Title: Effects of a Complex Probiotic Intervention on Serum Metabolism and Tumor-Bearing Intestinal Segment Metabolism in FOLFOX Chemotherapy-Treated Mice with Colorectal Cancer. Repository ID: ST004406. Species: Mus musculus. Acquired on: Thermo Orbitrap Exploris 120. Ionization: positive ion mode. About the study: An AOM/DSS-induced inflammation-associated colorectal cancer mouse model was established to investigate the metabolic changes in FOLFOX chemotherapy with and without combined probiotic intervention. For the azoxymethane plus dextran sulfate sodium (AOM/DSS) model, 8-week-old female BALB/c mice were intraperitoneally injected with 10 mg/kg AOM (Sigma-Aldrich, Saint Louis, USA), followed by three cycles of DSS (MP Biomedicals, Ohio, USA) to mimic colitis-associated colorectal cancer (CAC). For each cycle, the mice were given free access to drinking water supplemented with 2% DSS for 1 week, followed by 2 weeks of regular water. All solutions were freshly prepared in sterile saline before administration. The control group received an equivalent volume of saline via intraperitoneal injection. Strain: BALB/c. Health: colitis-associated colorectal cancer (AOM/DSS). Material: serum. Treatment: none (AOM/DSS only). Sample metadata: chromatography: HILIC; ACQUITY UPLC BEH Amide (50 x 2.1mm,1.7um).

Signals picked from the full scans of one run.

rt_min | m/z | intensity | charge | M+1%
2.56 | 599.318 | 1.0e6 | 1 | 33
2.56 | 74.071 | 9.6e5 | - | -
2.56 | 582.312 | 5.2e5 | - | -
2.56 | 127.098 | 4.1e5 | - | -
2.56 | 129.102 | 2.3e5 | - | -
2.56 | 84.081 | 2.0e5 | - | -
2.56 | 171.113 | 1.5e5 | - | -
2.56 | 282.145 | 1.5e5 | - | -
2.56 | 188.082 | 1.4e5 | - | -
2.56 | 112.062 | 1.3e5 | - | -
2.56 | 360.184 | 1.2e5 | - | -
2.56 | 204.159 | 1.0e5 | - | -
2.56 | 144.081 | 8.8e4 | - | -
2.56 | 182.081 | 8.4e4 | - | -
2.56 | 238.165 | 7.9e4 | - | -
2.57 | 140.002 | 1.6e6 | - | -
2.57 | 192.102 | 1.4e6 | - | -
2.57 | 217.097 | 8.7e5 | 1 | 13
2.57 | 176.071 | 2.1e5 | - | -
2.57 | 375.098 | 1.8e5 | - | -
2.57 | 786.383 | 1.4e5 | - | -
2.57 | 231.091 | 1.2e5 | - | -
2.57 | 156.077 | 9.9e4 | - | -
2.57 | 180.978 | 9.4e4 | - | -
2.58 | 619.286 | 1.4e6 | 1 | 29
2.58 | 614.330 | 9.3e5 | - | -
2.58 | 277.089 | 8.3e5 | - | -
2.58 | 191.081 | 7.4e5 | - | -
2.58 | 175.119 | 7.1e5 | - | -
2.58 | 635.258 | 6.3e5 | - | -
2.58 | 337.274 | 5.2e5 | - | -
2.58 | 103.054 | 5.1e5 | - | -
2.58 | 260.053 | 3.2e5 | - | -
2.58 | 149.060 | 3.2e5 | - | -
2.58 | 131.049 | 2.3e5 | - | -
2.58 | 358.207 | 1.6e5 | - | -
2.58 | 173.081 | 1.2e5 | - | -
2.58 | 446.135 | 8.7e4 | - | -
2.58 | 174.055 | 7.1e4 | - | -
2.59 | 345.087 | 9.4e5 | 1 | 22
2.59 | 555.293 | 8.9e5 | - | -
2.59 | 369.112 | 5.6e5 | - | -
2.59 | 264.054 | 3.7e5 | - | -
2.59 | 148.114 | 3.5e5 | - | -
2.59 | 210.050 | 2.9e5 | - | -
2.59 | 282.027 | 2.6e5 | - | -
2.59 | 245.059 | 2.2e5 | - | -
2.59 | 256.118 | 1.5e5 | - | -
2.59 | 286.036 | 1.4e5 | - | -
2.59 | 213.064 | 9.7e4 | - | -
2.59 | 147.117 | 9.6e4 | - | -
2.59 | 289.011 | 9.1e4 | - | -
2.59 | 284.022 | 8.5e4 | - | -
2.60 | 261.217 | 1.3e6 | 1 | 18
2.60 | 546.283 | 1.9e5 | - | -
2.60 | 584.399 | 9.7e4 | - | -
2.60 | 556.441 | 8.3e4 | - | -
2.60 | 612.183 | 6.4e4 | - | -
2.61 | 243.183 | 2.9e6 | - | -
2.61 | 270.202 | 2.3e6 | 1 | 11
2.61 | 207.207 | 1.4e6 | 1 | 9
2.61 | 245.180 | 8.9e5 | 1 | 11
2.61 | 338.342 | 1.0e5 | - | -
2.61 | 408.122 | 8.7e4 | - | -
2.61 | 226.091 | 6.7e4 | - | -
2.63 | 105.104 | 1.0e6 | 1 | 5
2.63 | 198.974 | 5.0e5 | - | -
2.63 | 146.060 | 3.8e5 | - | -
2.63 | 170.060 | 3.6e5 | - | -
2.63 | 335.128 | 3.2e5 | - | -
2.63 | 249.061 | 1.5e5 | - | -
2.63 | 250.038 | 1.4e5 | - | -
2.63 | 319.153 | 1.0e5 | - | -
2.63 | 644.494 | 7.6e4 | - | -
2.63 | 170.097 | 7.1e4 | - | -
2.63 | 303.065 | 6.6e4 | - | -
2.63 | 353.100 | 6.4e4 | - | -
2.64 | 155.010 | 7.5e5 | - | -
2.64 | 342.170 | 2.4e5 | - | -
2.64 | 214.948 | 1.9e5 | - | -
2.64 | 345.188 | 1.6e5 | - | -
2.64 | 133.099 | 1.5e5 | - | -
2.64 | 232.103 | 1.4e5 | - | -
2.64 | 251.061 | 7.2e4 | - | -
2.64 | 233.089 | 7.0e4 | - | -
2.65 | 222.183 | 6.4e5 | - | -
2.65 | 104.114 | 6.3e5 | - | -
2.65 | 106.111 | 6.1e5 | - | -
2.65 | 167.048 | 3.0e5 | - | -
2.65 | 1056.298 | 8.4e4 | - | -
2.65 | 758.221 | 8.2e4 | - | -
2.65 | 348.206 | 7.8e4 | - | -
2.65 | 483.250 | 7.0e4 | - | -
2.65 | 174.160 | 6.3e4 | - | -
2.66 | 247.201 | 3.0e6 | 1 | 12
2.66 | 220.118 | 1.4e6 | 1 | 10
2.66 | 230.242 | 1.2e6 | 1 | 10
2.66 | 244.221 | 1.1e6 | 1 | 15
2.66 | 216.054 | 1.1e6 | 1 | 10
2.66 | 352.244 | 6.7e5 | - | -
